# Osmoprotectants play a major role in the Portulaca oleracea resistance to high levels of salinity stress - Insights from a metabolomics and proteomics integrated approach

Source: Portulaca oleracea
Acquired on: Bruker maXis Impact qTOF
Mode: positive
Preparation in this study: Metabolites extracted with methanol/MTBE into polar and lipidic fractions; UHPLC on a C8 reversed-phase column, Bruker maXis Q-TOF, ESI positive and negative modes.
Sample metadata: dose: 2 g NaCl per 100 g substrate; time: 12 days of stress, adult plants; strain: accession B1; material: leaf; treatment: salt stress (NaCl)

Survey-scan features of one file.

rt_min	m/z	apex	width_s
16.07	393.290	1.1e3	5
16.07	1314.053	1.0e3	12
16.07	983.709	9.4e2	11
16.08	809.745	1.8e3	15
16.08	664.471	9.3e2	8
16.09	808.743	2.0e3	27
16.09	852.717	1.4e3	10
16.09	823.684	1.1e3	11
16.09	797.918	9.8e2	16
16.10	875.785	1.4e3	16
16.11	885.677	2.0e3	9
16.12	851.715	1.9e3	11
16.12	537.563	9.4e2	25
16.12	864.701	8.2e2	10
16.12	901.651	1.9e3	8
16.12	839.104	1.1e3	6
16.12	505.858	8.5e2	9
16.13	848.766	2.1e3	12
16.13	393.299	1.0e3	2
16.13	863.697	9.1e2	9
16.15	954.689	9.5e2	17
16.15	869.694	8.2e2	11
16.16	661.817	8.3e2	10
16.17	868.126	8.9e2	7
16.17	523.867	8.8e2	13
16.17	489.810	1.3e3	5
16.17	700.512	8.6e2	3
16.18	682.654	1.7e3	10
16.20	719.861	1.0e3	5
16.20	704.587	1.0e3	13
16.20	794.727	9.4e2	31
16.20	758.556	9.0e2	3
16.21	729.599	1.4e3	16
16.22	836.766	9.2e2	20
16.23	858.811	1.3e3	23
16.23	550.633	8.9e2	12
16.24	829.671	1.1e3	14
16.24	925.667	8.9e2	10
16.25	308.196	9.0e2	4
16.25	836.278	9.0e2	21
16.25	739.542	8.7e2	18
16.27	708.669	1.5e3	11
16.27	780.563	1.2e3	12
16.27	438.382	9.3e2	13
16.27	424.899	8.7e2	8
16.27	479.241	8.3e2	11
16.28	897.148	9.3e2	55
16.29	834.758	2.3e3	28
16.29	297.245	9.2e2	7
16.29	817.265	8.7e2	5
16.29	860.776	8.3e2	9
16.30	681.496	1.2e3	14
16.30	859.815	1.1e3	3
16.30	688.613	9.9e2	14
16.30	778.236	9.0e2	18
16.31	586.362	2.1e3	63
16.31	471.798	1.3e3	35
16.31	395.369	1.2e3	6
16.32	855.688	1.7e3	16
16.32	430.246	1.1e3	22
16.32	300.895	9.6e2	5
16.32	441.301	8.9e2	14
16.32	378.903	8.4e2	4
16.32	642.804	8.3e2	4
16.33	700.848	9.2e2	11
16.34	702.629	8.5e2	17
16.35	835.762	1.4e3	24
16.35	301.142	9.8e2	21
16.35	664.466	9.1e2	23
16.35	587.361	8.9e2	6
16.35	368.427	8.8e2	8
16.35	758.890	8.2e2	8
16.36	896.647	1.0e3	48
16.37	926.169	1.2e3	26
16.37	723.019	8.4e2	3
16.37	817.673	1.3e3	20
16.38	414.433	1.1e3	26
16.38	954.689	8.3e2	6
16.39	797.747	1.9e3	20
16.39	718.602	1.1e3	30
16.39	1042.815	9.5e2	20
16.39	874.970	9.2e2	13
16.39	290.185	8.8e2	4
16.39	662.151	8.6e2	7
16.40	378.903	8.5e2	6
16.41	393.299	1.3e3	20
16.41	797.583	1.1e3	10
16.41	856.691	9.3e2	15
16.41	809.582	8.3e2	11
16.42	356.911	1.1e3	51
16.42	696.671	1.6e3	29
16.42	701.625	1.5e3	19
16.42	719.607	9.2e2	13
16.42	722.684	8.3e2	8
16.43	839.105	8.6e2	10
16.44	1022.886	1.6e3	27
16.44	905.753	1.3e3	14
16.44	300.897	1.1e3	3
16.44	751.540	9.1e2	30
16.45	717.599	2.0e3	25
16.45	482.408	1.1e3	29
16.45	901.802	9.2e2	11
16.45	868.127	9.0e2	17
16.45	801.698	8.8e2	25
16.46	1026.839	9.8e2	17
16.46	1036.873	8.4e2	10
16.47	778.570	8.4e2	3
16.47	329.007	1.2e3	32
16.49	1041.811	1.1e3	23
16.49	563.579	1.1e3	36
16.49	922.727	1.0e3	10
16.50	796.743	2.2e3	30
16.50	949.791	8.1e2	6
16.51	587.361	8.7e2	14
16.52	921.724	2.0e3	14
16.52	1025.835	1.1e3	31
16.52	703.583	1.7e3	36
16.52	816.930	1.1e3	8
16.52	461.366	9.5e2	39
16.52	688.612	9.2e2	24
16.52	778.237	9.1e2	7
16.56	687.610	1.6e3	29
16.57	843.688	1.7e3	25
16.57	441.302	9.6e2	14
16.57	522.599	8.5e2	17
16.57	867.625	1.1e3	35
16.57	925.667	8.9e2	20
16.57	505.857	8.7e2	6
16.59	823.763	2.0e3	22
16.59	844.692	1.3e3	15
16.59	827.715	1.2e3	20
16.59	683.658	1.1e3	27
16.59	367.115	1.1e3	47
16.59	704.587	1.1e3	36
16.59	861.779	8.2e2	20
16.61	768.673	1.0e3	17
16.62	1064.906	1.1e3	21
16.62	1013.230	8.6e2	4
16.62	308.195	8.6e2	4
16.62	762.719	1.0e3	10
16.63	783.646	1.5e3	14
16.63	700.514	8.2e2	8
16.64	393.299	1.2e3	10
16.64	751.540	8.6e2	4
16.65	505.857	1.1e3	6
16.65	546.515	1.1e3	11
16.66	860.774	1.5e3	17
16.67	660.668	1.0e3	10
16.67	384.372	1.0e3	29
16.67	752.045	8.6e2	8
16.67	787.717	8.3e2	6
16.68	782.762	1.1e3	10
16.68	781.062	9.1e2	3
16.68	803.693	8.9e2	8
16.69	867.624	8.2e2	9
16.70	415.433	1.4e3	9
16.70	489.809	1.1e3	12
16.70	665.624	1.1e3	11
16.70	739.207	8.4e2	5
16.71	998.813	9.5e2	11
16.71	758.889	9.5e2	15
16.71	886.790	9.2e2	12
16.72	1000.823	1.3e3	12
16.72	297.244	9.6e2	23
16.72	959.888	9.2e2	20
16.73	1016.796	2.0e3	11
16.73	324.154	1.2e3	91
16.73	531.856	9.1e2	17
16.74	999.818	1.8e3	12
16.74	976.828	1.3e3	11
16.74	1014.789	9.7e2	9
16.74	780.562	9.6e2	28
16.75	816.932	1.2e3	10
16.75	1001.829	9.2e2	5
16.75	809.582	9.2e2	9
16.76	872.775	9.0e2	13
16.77	681.599	1.5e3	11
16.77	710.686	1.2e3	11
16.77	681.497	9.8e2	13
16.77	983.707	9.5e2	6
16.77	570.388	2.3e3	17
16.78	1005.831	1.3e3	25
16.78	438.382	9.0e2	6
16.79	304.898	1.1e3	66
16.79	700.847	1.1e3	6
16.80	925.811	1.9e3	9
16.80	958.885	1.2e3	22
16.81	836.279	8.1e2	14
16.82	854.733	2.1e3	12
16.82	851.787	1.3e3	9
16.82	812.762	8.2e2	7
16.82	758.888	8.2e2	7
16.82	874.969	8.1e2	6
16.83	522.601	1.1e3	15
16.83	926.814	1.1e3	9
16.84	577.596	9.6e2	7
16.84	523.866	8.4e2	6
16.86	880.749	2.4e3	11
16.86	831.689	1.2e3	39
16.86	378.903	9.6e2	33
